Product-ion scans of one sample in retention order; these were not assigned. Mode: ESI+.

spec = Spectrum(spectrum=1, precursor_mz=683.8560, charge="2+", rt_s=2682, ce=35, data={219.133: 59, 247.107: 190, 318.068: 159, 319.068: 45, 333.298: 47, 477.010: 35, 480.315: 86, 525.617: 276, 561.093: 1000, 562.073: 169, 563.307: 46, 579.342: 48, 805.505: 160, 806.565: 36, 887.457: 116, 888.495: 55, 1034.564: 98, 1035.585: 58, 1049.532: 874, 1050.613: 534, 1051.597: 126, 1092.567: 31, 1120.572: 460, 1121.619: 284, 1122.671: 105})

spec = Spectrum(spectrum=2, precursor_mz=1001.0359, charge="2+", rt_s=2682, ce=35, data={326.197: 272, 327.328: 44, 778.440: 172, 779.506: 69, 782.191: 50, 797.834: 39, 824.398: 36, 825.289: 33, 829.917: 218, 830.726: 58, 838.703: 662, 839.553: 91, 878.282: 42, 879.034: 51, 887.207: 107, 888.039: 54, 983.502: 33, 984.448: 56, 1223.677: 269, 1224.758: 199, 1225.681: 59, 1658.307: 39, 1659.072: 67, 1659.958: 50, 1675.329: 51, 1675.930: 964, 1676.897: 1000, 1677.903: 414, 1865.931: 39, 1889.215: 141, 1895.971: 132, 1898.888: 51, 1931.453: 82, 1965.305: 42, 1968.895: 31, 1972.682: 33})

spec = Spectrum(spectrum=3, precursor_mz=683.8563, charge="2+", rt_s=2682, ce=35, data={219.079: 53, 247.027: 146, 318.071: 189, 333.277: 44, 480.305: 104, 525.569: 278, 561.031: 1000, 562.431: 82, 610.535: 32, 788.486: 47, 805.467: 160, 806.575: 62, 887.561: 167, 888.561: 44, 1034.546: 133, 1035.531: 47, 1049.566: 943, 1050.585: 525, 1120.636: 508, 1121.599: 305})

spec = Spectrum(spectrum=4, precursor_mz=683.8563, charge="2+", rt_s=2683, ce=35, data={219.069: 77, 247.056: 136, 318.174: 229, 319.304: 40, 333.237: 43, 480.435: 88, 525.314: 114, 525.991: 139, 561.069: 1000, 562.127: 186, 563.261: 50, 788.429: 36, 805.445: 100, 806.424: 34, 887.513: 102, 888.471: 80, 952.491: 32, 1034.444: 110, 1035.531: 56, 1049.599: 706, 1050.588: 504, 1051.669: 149, 1091.353: 37, 1120.622: 495, 1121.593: 268, 1122.645: 99})

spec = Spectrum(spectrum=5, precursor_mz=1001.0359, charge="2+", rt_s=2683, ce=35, data={326.232: 228, 327.274: 35, 778.420: 172, 779.534: 60, 782.334: 42, 797.785: 33, 824.624: 56, 829.761: 90, 830.423: 115, 831.079: 39, 838.759: 556, 839.548: 87, 878.288: 34, 878.970: 40, 887.281: 129, 983.962: 35, 1223.676: 249, 1224.645: 214, 1225.752: 48, 1562.774: 34, 1658.846: 44, 1659.897: 75, 1675.922: 1000, 1676.920: 979, 1677.924: 367, 1875.370: 131, 1905.289: 32, 1918.564: 35, 1921.162: 76, 1925.703: 36, 1959.313: 109, 1974.218: 299, 1985.607: 319, 1986.305: 33, 1992.115: 31})

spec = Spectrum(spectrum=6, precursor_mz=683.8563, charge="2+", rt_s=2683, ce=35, data={219.112: 45, 247.038: 164, 248.088: 43, 318.200: 135, 319.246: 42, 333.340: 52, 480.356: 76, 481.349: 40, 525.864: 302, 560.888: 163, 561.562: 1000, 562.587: 70, 563.441: 45, 610.839: 32, 805.462: 59, 806.476: 90, 887.408: 35, 888.512: 116, 889.494: 51, 1034.588: 38, 1035.547: 116, 1036.520: 36, 1049.596: 297, 1050.539: 875, 1051.591: 381, 1052.528: 50, 1092.570: 36, 1120.540: 102, 1121.595: 511, 1122.642: 192, 1123.741: 42})

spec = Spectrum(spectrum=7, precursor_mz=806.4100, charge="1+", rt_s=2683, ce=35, data={245.170: 206, 392.355: 35, 489.242: 1000, 490.266: 263, 534.253: 71, 560.316: 248, 561.546: 128, 562.320: 334, 563.382: 125, 659.367: 50, 788.387: 43, 789.353: 31})

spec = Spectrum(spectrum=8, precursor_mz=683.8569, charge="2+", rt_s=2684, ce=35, data={219.118: 44, 247.032: 158, 247.991: 35, 318.125: 126, 319.081: 36, 333.337: 51, 480.325: 91, 481.384: 38, 525.655: 267, 561.128: 1000, 562.067: 193, 563.296: 37, 579.355: 43, 658.341: 37, 805.398: 152, 806.497: 57, 887.506: 64, 888.407: 81, 1034.461: 101, 1035.475: 85, 1036.503: 39, 1049.578: 784, 1050.550: 446, 1051.591: 129, 1120.588: 432, 1121.633: 261, 1122.626: 75})

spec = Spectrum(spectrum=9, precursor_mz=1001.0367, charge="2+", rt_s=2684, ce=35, data={326.230: 208, 327.243: 33, 778.382: 120, 779.483: 48, 824.746: 52, 829.816: 135, 830.473: 53, 838.726: 462, 839.541: 101, 878.829: 52, 886.992: 67, 887.732: 95, 983.707: 41, 1223.661: 209, 1224.701: 216, 1225.818: 32, 1563.774: 33, 1658.867: 66, 1659.914: 54, 1675.867: 814, 1676.881: 1000, 1677.938: 314, 1790.910: 54, 1954.268: 48, 1968.884: 305, 1991.654: 38, 1998.563: 48, 1999.784: 39})

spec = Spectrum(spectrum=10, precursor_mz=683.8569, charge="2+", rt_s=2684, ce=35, data={219.092: 60, 246.982: 188, 248.022: 42, 318.141: 234, 319.119: 63, 333.276: 40, 480.388: 94, 481.328: 36, 525.765: 259, 526.458: 59, 561.339: 996, 562.106: 384, 563.344: 49, 789.381: 45, 805.520: 88, 806.529: 108, 807.518: 47, 887.487: 84, 888.438: 138, 889.530: 49, 1034.550: 45, 1035.546: 133, 1036.590: 40, 1049.703: 377, 1050.598: 1000, 1051.624: 314, 1052.617: 49, 1092.520: 33, 1120.905: 213, 1121.672: 569, 1122.676: 145, 1123.733: 32})

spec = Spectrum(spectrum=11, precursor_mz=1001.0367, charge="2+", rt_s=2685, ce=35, data={326.211: 168, 327.256: 34, 453.204: 32, 778.435: 98, 779.523: 81, 782.609: 31, 824.776: 32, 825.505: 34, 830.129: 116, 830.875: 84, 838.904: 318, 839.714: 290, 878.873: 48, 887.754: 125, 1223.683: 114, 1224.707: 254, 1225.649: 96, 1659.915: 50, 1660.888: 46, 1675.957: 234, 1676.930: 1000, 1677.896: 754, 1679.017: 187, 1912.369: 52, 1915.931: 108, 1950.001: 34, 1961.039: 90, 1968.948: 35, 1972.746: 47, 1980.077: 185})

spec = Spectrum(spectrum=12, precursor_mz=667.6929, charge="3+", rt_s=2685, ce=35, data={326.228: 106, 829.924: 51, 838.567: 1000, 887.065: 40, 1791.308: 32, 1962.975: 55, 1972.587: 87, 1984.174: 46})

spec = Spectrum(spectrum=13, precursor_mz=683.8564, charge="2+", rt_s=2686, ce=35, data={219.194: 82, 247.066: 204, 248.164: 62, 318.166: 188, 319.109: 80, 333.327: 44, 480.319: 96, 481.438: 48, 525.748: 249, 526.434: 83, 561.312: 974, 562.120: 394, 563.261: 69, 579.469: 31, 789.530: 57, 805.503: 112, 806.541: 129, 807.499: 44, 887.565: 67, 888.449: 150, 889.514: 49, 1034.732: 49, 1035.582: 146, 1036.575: 41, 1049.739: 505, 1050.630: 1000, 1051.637: 346, 1052.727: 66, 1092.505: 31, 1120.778: 203, 1121.659: 588, 1122.645: 213})

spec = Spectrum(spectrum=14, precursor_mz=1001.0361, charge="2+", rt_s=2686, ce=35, data={326.180: 198, 327.283: 63, 778.496: 100, 779.480: 88, 782.317: 36, 798.167: 59, 824.866: 38, 825.713: 43, 829.969: 53, 830.764: 123, 839.172: 631, 840.187: 87, 878.806: 51, 879.548: 47, 887.470: 83, 888.240: 75, 984.297: 45, 1223.755: 101, 1224.658: 192, 1225.754: 132, 1659.898: 62, 1660.877: 42, 1676.290: 382, 1676.997: 778, 1677.938: 1000, 1678.921: 255, 1889.517: 57, 1909.115: 48, 1945.098: 41, 1946.587: 133, 1950.709: 429, 1964.460: 70, 1967.494: 97, 1969.296: 37, 1993.003: 83, 1997.837: 88})

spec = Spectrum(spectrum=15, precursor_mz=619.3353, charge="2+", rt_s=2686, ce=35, data={219.193: 76, 247.057: 158, 318.081: 177, 460.889: 138, 496.381: 683, 676.479: 71, 823.524: 32, 920.531: 1000, 921.609: 72, 991.564: 556, 992.612: 31})

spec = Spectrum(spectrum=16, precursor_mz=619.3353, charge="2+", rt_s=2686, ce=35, data={219.111: 67, 247.024: 217, 318.135: 219, 461.006: 174, 496.527: 856, 562.407: 33, 676.558: 47, 920.560: 1000, 921.492: 400, 991.567: 478, 992.625: 242})

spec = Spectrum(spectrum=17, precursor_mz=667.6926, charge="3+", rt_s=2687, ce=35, data={326.202: 114, 829.831: 53, 838.599: 1000, 887.242: 37})

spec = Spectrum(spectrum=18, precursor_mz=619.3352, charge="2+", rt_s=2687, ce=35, data={219.155: 61, 247.033: 207, 318.210: 183, 460.868: 144, 496.388: 688, 676.452: 67, 823.424: 30, 920.521: 1000, 921.658: 101, 991.586: 573, 992.720: 58})

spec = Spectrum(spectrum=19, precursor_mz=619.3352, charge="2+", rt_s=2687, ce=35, data={219.181: 83, 247.046: 208, 318.111: 208, 461.023: 218, 496.532: 836, 676.492: 59, 887.477: 36, 920.517: 1000, 921.551: 445, 991.547: 596, 992.586: 195})

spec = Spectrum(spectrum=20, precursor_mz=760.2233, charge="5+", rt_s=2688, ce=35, data={491.157: 53, 650.779: 96, 677.733: 38, 687.495: 38, 707.550: 85, 717.159: 75, 721.799: 54, 724.132: 466, 727.397: 662, 735.398: 136, 736.409: 52, 748.915: 310, 766.640: 275, 777.616: 37, 790.952: 32, 806.524: 117, 820.658: 52, 827.813: 216, 867.204: 149, 884.396: 158, 909.159: 289, 910.305: 32, 916.120: 119, 965.405: 338, 998.285: 259, 1021.926: 376, 1103.262: 107, 1858.724: 91, 1912.577: 95, 1946.299: 73, 1954.483: 33, 1957.263: 66, 1981.470: 48, 1987.276: 169, 1992.833: 1000, 1993.548: 98})

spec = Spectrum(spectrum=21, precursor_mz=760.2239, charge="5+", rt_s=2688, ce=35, data={483.044: 44, 658.458: 49, 668.987: 91, 677.658: 138, 727.505: 110, 742.467: 51, 801.703: 61, 998.198: 90, 1084.581: 47, 1778.373: 258, 1842.255: 79, 1843.156: 54, 1852.533: 67, 1854.997: 48, 1902.987: 1000, 1908.157: 280, 1909.206: 54, 1924.359: 645, 1933.333: 86, 1939.684: 85, 1949.917: 981, 1958.182: 563, 1961.741: 175, 1963.516: 81, 1967.762: 52, 1969.278: 518, 1971.082: 52, 1976.112: 50, 1977.264: 117, 1978.318: 142, 1982.271: 51, 1987.452: 81, 1989.972: 270, 1991.861: 698, 1995.524: 92, 1998.292: 165})

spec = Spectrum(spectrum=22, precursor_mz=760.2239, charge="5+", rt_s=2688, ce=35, data={491.390: 49, 620.808: 60, 650.598: 57, 687.420: 82, 707.626: 111, 717.099: 102, 721.951: 83, 724.207: 665, 727.614: 1000, 735.414: 158, 736.520: 40, 741.988: 61, 748.947: 522, 766.699: 359, 790.999: 50, 806.507: 148, 807.530: 43, 815.157: 53, 820.662: 43, 827.757: 370, 867.318: 100, 884.426: 144, 909.143: 592, 916.369: 281, 965.270: 587, 998.331: 620, 1022.025: 699, 1103.116: 71, 1103.791: 64, 1893.645: 38, 1935.961: 82, 1958.542: 34, 1960.452: 84, 1966.482: 37, 1988.556: 39, 1995.749: 530})

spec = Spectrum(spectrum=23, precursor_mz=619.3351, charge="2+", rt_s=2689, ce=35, data={219.103: 65, 247.007: 173, 318.215: 158, 460.865: 162, 496.389: 646, 550.901: 36, 676.447: 73, 887.383: 34, 920.548: 1000, 921.605: 72, 991.559: 507, 992.660: 35})

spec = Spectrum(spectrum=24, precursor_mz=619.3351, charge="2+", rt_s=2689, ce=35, data={219.152: 94, 247.006: 239, 318.148: 227, 319.202: 37, 460.944: 182, 496.491: 1000, 497.510: 31, 676.568: 73, 920.552: 955, 921.549: 451, 991.604: 525, 992.646: 228})

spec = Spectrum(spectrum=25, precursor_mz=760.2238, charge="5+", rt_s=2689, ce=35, data={491.298: 47, 650.672: 133, 681.764: 48, 687.265: 109, 707.530: 72, 717.129: 150, 721.785: 50, 724.117: 486, 727.417: 1000, 728.627: 89, 735.368: 143, 736.420: 48, 748.901: 577, 766.681: 480, 806.388: 122, 807.453: 46, 815.004: 69, 827.629: 289, 867.015: 68, 884.263: 229, 905.479: 46, 906.824: 50, 909.118: 597, 916.149: 243, 965.398: 519, 998.254: 481, 1022.007: 677, 1103.164: 86, 1904.730: 75, 1942.412: 166, 1954.620: 319, 1957.664: 45, 1977.697: 159, 1978.342: 47, 1983.813: 347, 1990.261: 69})

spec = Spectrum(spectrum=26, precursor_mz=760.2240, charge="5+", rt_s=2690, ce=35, data={723.989: 590, 727.339: 1000, 729.901: 102, 735.387: 247, 748.737: 235, 766.706: 839, 806.466: 175, 820.633: 101, 827.649: 367, 867.064: 227, 884.246: 224, 909.044: 468, 916.357: 570, 965.246: 406, 998.293: 526, 1021.945: 696, 1103.123: 109, 1869.615: 788, 1873.937: 374, 1918.855: 167, 1934.403: 123, 1940.521: 102, 1947.128: 320, 1951.110: 152, 1952.772: 175, 1960.721: 192, 1966.457: 231, 1974.071: 487, 1978.123: 531, 1979.276: 411, 1980.099: 161, 1986.239: 333, 1988.086: 217, 1990.142: 493, 1994.657: 312, 1998.747: 179})

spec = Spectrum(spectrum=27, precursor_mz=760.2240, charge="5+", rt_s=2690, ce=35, data={491.368: 76, 620.610: 37, 650.620: 122, 687.455: 106, 707.684: 55, 717.300: 80, 721.873: 58, 724.148: 556, 724.950: 46, 726.830: 37, 727.503: 1000, 728.670: 64, 735.443: 295, 736.517: 66, 741.931: 42, 748.969: 540, 766.754: 617, 806.375: 175, 807.550: 48, 815.310: 70, 820.782: 45, 827.783: 358, 867.209: 189, 884.356: 143, 909.158: 616, 910.029: 41, 916.143: 347, 965.319: 621, 998.346: 723, 1022.008: 633, 1103.366: 156, 1882.626: 53, 1972.942: 67, 1984.877: 39, 1990.093: 75, 1996.993: 40})

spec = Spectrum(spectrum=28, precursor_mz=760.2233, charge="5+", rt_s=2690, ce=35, data={491.376: 68, 620.597: 61, 641.454: 67, 650.601: 175, 687.265: 105, 717.106: 85, 724.150: 637, 727.401: 1000, 735.373: 235, 736.341: 67, 741.805: 65, 748.902: 584, 766.672: 633, 790.996: 57, 806.410: 201, 827.647: 386, 867.188: 158, 884.348: 170, 909.065: 806, 916.136: 302, 965.205: 460, 998.174: 625, 998.855: 93, 1021.997: 636, 1103.247: 121, 1750.244: 113, 1884.217: 268, 1891.155: 82, 1925.250: 289, 1930.420: 115, 1955.837: 67, 1962.326: 77, 1975.920: 75, 1987.841: 113, 1989.530: 284, 1996.198: 456})

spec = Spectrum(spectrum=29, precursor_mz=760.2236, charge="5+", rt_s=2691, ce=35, data={491.251: 69, 542.286: 54, 650.546: 56, 687.315: 63, 717.117: 171, 724.224: 379, 727.400: 742, 735.470: 348, 748.849: 500, 766.608: 422, 806.438: 173, 814.985: 82, 821.074: 52, 827.669: 427, 867.095: 126, 884.263: 300, 909.008: 355, 916.324: 157, 965.087: 444, 998.221: 532, 1022.013: 703, 1068.293: 66, 1843.907: 143, 1913.774: 780, 1921.044: 364, 1945.595: 73, 1947.698: 105, 1960.794: 290, 1962.091: 113, 1963.909: 45, 1964.928: 1000, 1965.796: 129, 1968.979: 245, 1986.242: 186, 1991.143: 45, 1998.204: 91})

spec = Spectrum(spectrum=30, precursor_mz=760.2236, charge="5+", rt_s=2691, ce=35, data={491.360: 67, 542.318: 48, 650.638: 181, 687.397: 107, 707.562: 70, 717.283: 163, 721.928: 59, 724.160: 609, 727.488: 1000, 728.597: 57, 729.589: 38, 735.398: 207, 736.315: 47, 742.098: 79, 748.929: 546, 766.667: 442, 791.113: 56, 806.383: 153, 807.500: 39, 821.011: 57, 827.718: 352, 867.117: 160, 884.299: 185, 909.062: 374, 916.263: 367, 965.197: 612, 998.339: 600, 1021.981: 658, 1103.352: 178, 1920.283: 110, 1937.675: 58, 1967.823: 153, 1970.274: 61, 1980.371: 86, 1988.480: 67, 1995.905: 70})

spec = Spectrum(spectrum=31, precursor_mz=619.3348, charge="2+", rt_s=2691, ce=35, data={219.090: 78, 247.029: 212, 248.093: 41, 318.063: 260, 319.123: 68, 461.057: 136, 496.562: 800, 497.512: 92, 562.376: 37, 610.571: 38, 676.439: 73, 920.526: 1000, 921.569: 530, 922.702: 124, 991.590: 455, 992.597: 277, 993.472: 70})

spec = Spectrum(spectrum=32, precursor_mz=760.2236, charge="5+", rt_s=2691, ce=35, data={491.313: 75, 570.342: 57, 650.695: 156, 687.307: 72, 717.304: 107, 721.736: 43, 724.306: 678, 726.880: 51, 727.509: 1000, 728.647: 43, 735.422: 237, 736.479: 95, 742.029: 57, 748.925: 690, 766.781: 486, 791.244: 57, 806.376: 151, 807.425: 64, 820.799: 59, 827.793: 381, 828.495: 63, 867.150: 254, 867.780: 65, 884.414: 285, 908.579: 48, 909.190: 610, 910.445: 47, 916.236: 241, 965.149: 498, 965.776: 301, 998.331: 843, 1022.067: 840, 1103.304: 135, 1946.402: 57, 1954.159: 70, 1987.926: 59})

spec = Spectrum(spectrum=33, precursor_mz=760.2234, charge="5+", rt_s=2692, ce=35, data={491.304: 69, 542.406: 34, 582.989: 57, 650.812: 126, 680.091: 41, 687.472: 55, 707.451: 65, 717.264: 78, 724.250: 509, 727.567: 1000, 735.412: 187, 736.472: 40, 748.968: 530, 766.705: 305, 767.517: 53, 806.409: 173, 807.426: 49, 815.324: 33, 827.771: 317, 867.218: 151, 884.558: 185, 909.194: 547, 916.323: 230, 965.334: 526, 998.291: 489, 999.164: 39, 1022.124: 630, 1103.457: 114, 1844.928: 37, 1948.875: 40, 1950.643: 31, 1976.888: 35, 1980.760: 93, 1994.189: 39})

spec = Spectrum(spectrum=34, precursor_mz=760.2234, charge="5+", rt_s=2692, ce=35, data={1786.187: 49, 1917.664: 354, 1937.905: 42, 1943.786: 34, 1948.672: 65, 1951.281: 205, 1954.892: 41, 1961.892: 95, 1966.940: 37, 1969.995: 150, 1974.735: 45, 1992.845: 68, 1995.095: 1000, 1999.060: 327, 1999.685: 52})

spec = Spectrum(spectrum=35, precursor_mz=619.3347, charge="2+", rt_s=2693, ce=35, data={219.070: 87, 247.001: 247, 273.107: 34, 318.068: 208, 319.094: 38, 460.997: 185, 496.606: 884, 610.612: 39, 676.462: 42, 920.524: 1000, 921.533: 451, 922.560: 103, 991.581: 487, 992.619: 237, 993.667: 87})

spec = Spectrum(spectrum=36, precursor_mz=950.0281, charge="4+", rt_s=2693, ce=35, data={735.389: 111, 806.426: 149, 807.528: 33, 909.101: 56, 998.329: 1000, 1021.951: 974, 1103.426: 279, 1178.811: 42, 1954.042: 101})

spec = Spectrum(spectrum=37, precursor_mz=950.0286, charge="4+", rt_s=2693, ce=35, data={735.422: 141, 806.448: 130, 909.013: 37, 998.178: 815, 1021.841: 1000, 1103.157: 344, 1178.540: 37, 1936.567: 44, 1982.291: 40, 1989.697: 45, 1998.251: 38})

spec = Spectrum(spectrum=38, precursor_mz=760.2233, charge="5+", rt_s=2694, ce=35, data={491.289: 72, 542.298: 33, 583.149: 46, 650.591: 161, 687.278: 71, 707.680: 87, 717.203: 70, 722.062: 60, 724.242: 526, 727.513: 1000, 728.633: 89, 735.412: 180, 736.414: 71, 748.945: 758, 750.023: 49, 766.799: 379, 777.436: 30, 790.911: 34, 806.398: 225, 807.530: 58, 820.745: 53, 827.646: 261, 828.273: 86, 867.302: 98, 884.312: 249, 909.283: 536, 916.282: 239, 965.310: 516, 998.342: 475, 1022.034: 718, 1103.430: 83, 1809.537: 31, 1946.597: 84, 1977.026: 160, 1978.731: 58, 1996.088: 103})

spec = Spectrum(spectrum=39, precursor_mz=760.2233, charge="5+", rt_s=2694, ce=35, data={1951.878: 43, 1962.622: 229, 1976.845: 1000})

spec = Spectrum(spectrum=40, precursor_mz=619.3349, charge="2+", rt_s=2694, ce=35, data={219.091: 131, 246.925: 235, 248.002: 51, 318.121: 282, 319.113: 51, 461.081: 214, 496.543: 961, 497.502: 109, 610.471: 33, 676.424: 88, 677.428: 33, 823.645: 35, 920.541: 1000, 921.511: 545, 922.562: 178, 991.583: 446, 992.607: 352, 993.559: 57})

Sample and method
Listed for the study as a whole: food metagenome, blank sample
Mass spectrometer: LTQ-FT (Thermo Fisher Scientific)
Sample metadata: organism: food metagenome; food: Cheeses (processed)
Project: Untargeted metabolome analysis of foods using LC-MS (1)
